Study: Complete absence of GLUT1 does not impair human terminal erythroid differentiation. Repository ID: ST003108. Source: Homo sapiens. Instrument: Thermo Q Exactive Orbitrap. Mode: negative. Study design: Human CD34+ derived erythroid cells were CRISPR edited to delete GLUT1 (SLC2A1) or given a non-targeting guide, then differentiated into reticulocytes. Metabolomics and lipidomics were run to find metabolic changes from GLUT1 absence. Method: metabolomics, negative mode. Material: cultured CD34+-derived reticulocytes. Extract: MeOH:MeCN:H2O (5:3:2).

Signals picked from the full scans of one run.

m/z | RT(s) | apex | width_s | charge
611.1444 | 32 | 1.7e6 | 5 | 1
633.1268 | 32 | 1.4e5 | 3 | 1
338.9885 | 32 | 1.2e5 | 5 | -
305.0685 | 32 | 7.9e5 | 5 | 2
709.1121 | 32 | 5.0e5 | 3 | 1
565.0474 | 32 | 1.8e5 | 5 | -
216.9088 | 32 | 1.5e5 | 3 | -
354.0612 | 32 | 1.1e5 | 4 | 1
194.9266 | 33 | 6.6e5 | 3 | -
356.9896 | 33 | 1.8e5 | 3 | 1
216.9184 | 33 | 1.2e5 | 3 | -
96.9586 | 34 | 5.5e6 | 4 | -
133.0128 | 34 | 5.3e5 | 3 | 1
147.0286 | 34 | 3.0e5 | 3 | 1
98.9543 | 34 | 2.5e5 | 4 | -
88.0388 | 34 | 1.8e5 | 1 | -
606.0742 | 34 | 1.8e5 | 5 | 1
112.9357 | 34 | 1.0e5 | 3 | -
117.0178 | 34 | 2.7e5 | 3 | -
425.0806 | 34 | 2.2e5 | 2 | 1
184.9846 | 34 | 2.1e5 | 3 | -
129.0179 | 34 | 2.0e5 | 3 | -
356.9994 | 34 | 1.3e5 | 2 | -
275.0172 | 34 | 1.2e5 | 5 | -
192.8931 | 34 | 8.0e4 | 3 | -
378.0975 | 34 | 7.7e4 | 5 | -
505.9879 | 35 | 1.0e6 | 3 | 1
259.0221 | 35 | 1.0e6 | 3 | 1
289.0328 | 35 | 2.3e5 | 3 | 1
191.0188 | 35 | 2.0e5 | 3 | 1
390.9004 | 35 | 1.8e5 | 1 | -
261.0378 | 35 | 1.8e5 | 3 | 1
115.0022 | 35 | 1.6e5 | 3 | -
194.9455 | 35 | 5.2e6 | 2 | -
176.9348 | 35 | 4.4e6 | 2 | -
292.9232 | 35 | 7.1e5 | 2 | -
314.9052 | 35 | 5.4e5 | 2 | -
158.9242 | 35 | 4.6e5 | 2 | -
213.0162 | 35 | 2.2e5 | 3 | 1
168.9896 | 35 | 2.0e5 | 2 | -
171.0053 | 35 | 2.0e5 | 3 | -
229.0113 | 35 | 1.8e5 | 3 | 1
196.8940 | 35 | 1.5e5 | 4 | -
174.9458 | 35 | 1.2e5 | 2 | -
267.0720 | 35 | 1.1e5 | 2 | 1
454.1500 | 35 | 1.0e5 | 2 | 1
196.9498 | 35 | 8.5e4 | 2 | -
195.0501 | 35 | 5.3e6 | 3 | 1
216.9277 | 35 | 7.9e5 | 2 | -
426.0220 | 35 | 7.8e5 | 3 | 1
198.9170 | 35 | 2.3e5 | 2 | -
336.8873 | 35 | 1.6e5 | 1 | -
434.8641 | 35 | 1.3e5 | 1 | -
96.9680 | 36 | 6.0e7 | 2 | 1
78.9574 | 36 | 1.2e7 | 2 | -
179.0550 | 36 | 1.1e7 | 3 | 1
132.9449 | 36 | 5.3e6 | 2 | -
132.0288 | 36 | 3.5e6 | 3 | 1
135.0285 | 36 | 2.1e6 | 3 | 1
177.0394 | 36 | 2.0e6 | 2 | 1
134.9419 | 36 | 1.9e6 | 2 | -
165.0393 | 36 | 1.0e6 | 3 | -
87.0071 | 36 | 8.4e5 | 1 | -
146.0446 | 36 | 8.0e5 | 3 | -
191.0551 | 36 | 7.5e5 | 2 | 1
149.0442 | 36 | 6.7e5 | 1 | -
88.0388 | 36 | 3.4e5 | 2 | -
274.8870 | 36 | 3.2e5 | 1 | -
105.0178 | 36 | 2.6e5 | 1 | -
112.0389 | 36 | 2.4e5 | 3 | -
452.1342 | 36 | 1.8e5 | 3 | 1
75.0071 | 36 | 1.7e5 | 2 | -
236.0771 | 36 | 1.4e5 | 2 | -
140.9744 | 36 | 8.5e4 | 1 | -
154.9270 | 36 | 3.1e6 | 1 | -
212.8861 | 36 | 1.3e6 | 1 | -
156.9240 | 36 | 1.0e6 | 1 | -
292.8273 | 36 | 4.4e5 | 1 | -
136.9163 | 36 | 4.3e5 | 1 | -
294.8242 | 36 | 4.1e5 | 1 | -
162.8412 | 36 | 3.1e5 | 1 | -
164.8386 | 36 | 2.9e5 | 1 | -
290.0880 | 36 | 2.6e5 | 2 | -
104.0338 | 36 | 1.2e5 | 1 | -
144.8683 | 36 | 1.2e5 | 1 | -
166.8344 | 36 | 9.8e4 | 1 | -
146.8654 | 36 | 9.4e4 | 1 | -
163.8391 | 36 | 8.8e4 | 1 | -
282.0651 | 36 | 7.7e4 | 1 | -
237.0143 | 36 | 7.5e4 | 1 | -
92.9264 | 36 | 4.0e7 | 1 | -
94.9235 | 36 | 2.7e7 | 1 | -
268.8007 | 36 | 9.1e6 | 1 | -
270.7978 | 36 | 5.7e6 | 1 | -
266.8037 | 36 | 5.5e6 | 1 | -
150.8854 | 36 | 4.3e6 | 1 | -
152.8824 | 36 | 4.2e6 | 1 | -
306.0764 | 36 | 3.9e6 | 2 | 1
128.0339 | 36 | 3.2e6 | 1 | 1
210.8416 | 36 | 2.9e6 | 1 | -
